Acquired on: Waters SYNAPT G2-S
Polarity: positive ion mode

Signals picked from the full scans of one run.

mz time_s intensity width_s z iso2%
196.965 42 7.2e2 68 - -
219.048 46 1.7e3 12 - -
158.093 46 1.1e3 20 - -
159.077 46 4.9e2 20 - -
220.064 51 1.6e3 13 - -
166.051 51 1.5e3 20 - -
248.113 51 1.1e3 20 - -
169.062 51 9.8e2 17 - -
175.109 51 9.1e2 20 - -
126.056 51 8.7e2 25 - -
203.035 51 7.7e2 17 - -
186.077 51 7.5e2 20 - -
170.082 51 6.0e2 17 - -
244.130 51 5.1e2 28 - -
404.997 54 1.7e3 15 - -
372.923 54 1.3e3 17 - -
258.981 54 1.1e3 20 - -
223.939 59 1.6e3 20 - -
299.933 59 1.5e3 15 - -
110.036 59 1.5e3 20 - -
173.962 59 1.3e3 23 - -
230.981 59 1.2e3 16 - -
201.074 59 1.1e3 25 - -
145.967 59 1.0e3 23 - -
131.951 59 8.5e2 23 - -
186.992 59 8.5e2 12 - -
317.020 59 6.5e2 16 - -
227.102 59 5.2e2 32 - -
284.076 62 1.2e3 20 - -
349.140 62 1.0e3 16 - -
232.986 62 5.7e2 43 - -
174.015 62 4.5e2 36 - -
124.992 66 1.6e3 20 - -
303.073 66 1.4e3 28 - -
197.006 66 1.3e3 23 - -
354.129 66 1.2e3 28 - -
360.025 66 1.1e3 12 - -
168.981 66 7.8e2 20 - -
193.931 66 5.9e2 48 - -
171.150 66 5.1e2 48 - -
275.125 66 5.1e2 20 - -
221.066 66 4.8e2 20 - -
341.029 66 4.5e2 28 - -
274.103 71 1.5e3 23 - -
247.051 71 7.1e2 15 - -
177.958 71 5.3e2 48 - -
293.057 74 1.2e3 13 - -
169.134 74 1.2e3 12 - -
171.088 74 1.2e3 13 - -
308.086 74 9.0e2 16 - -
389.046 74 9.0e2 16 - -
215.972 74 8.9e2 23 - -
269.161 74 7.5e2 20 - -
274.166 74 6.5e2 16 - -
270.095 74 6.4e2 23 - -
176.043 74 5.7e2 16 - -
276.180 74 5.1e2 21 - -
125.060 79 1.1e3 20 - -
152.987 79 7.6e2 21 - -
224.068 79 5.9e2 21 - -
114.972 79 5.7e2 33 - -
194.939 79 4.7e2 36 - -
125.987 79 2.7e2 36 - -
365.045 82 1.7e3 28 - -
222.038 82 1.4e3 16 - -
170.997 82 1.4e3 16 - -
185.043 82 1.4e3 20 - -
108.045 82 1.0e3 20 - -
238.960 82 9.6e2 16 - -
153.912 82 8.3e2 40 - -
164.931 82 8.2e2 23 - -
176.069 82 6.8e2 23 - -
294.098 82 6.5e2 31 - -
197.961 82 6.2e2 23 - -
185.093 82 6.1e2 20 - -
247.884 82 3.4e2 28 - -
341.048 87 1.7e3 15 - -
235.050 87 1.6e3 15 - -
167.033 87 1.4e3 28 - -
287.022 87 1.3e3 15 - -
143.035 87 1.2e3 28 - -
165.017 87 7.9e2 20 - -
333.108 87 7.7e2 20 - -
227.971 87 7.0e2 12 - -
186.057 90 1.5e3 12 - -
267.078 90 1.5e3 32 - -
190.046 90 1.1e3 20 - -
322.038 90 8.4e2 33 - -
236.940 90 6.0e2 20 - -
100.958 90 5.1e2 40 - -
162.022 90 4.1e2 15 - -
151.923 94 1.0e3 31 - -
112.957 94 1.0e3 36 - -
208.944 94 9.1e2 15 - -
209.940 94 8.8e2 25 - -
191.941 94 8.6e2 48 - -
126.972 94 8.5e2 44 - -
192.950 94 8.2e2 16 - -
245.895 94 7.4e2 16 - -
130.967 94 7.3e2 20 - -
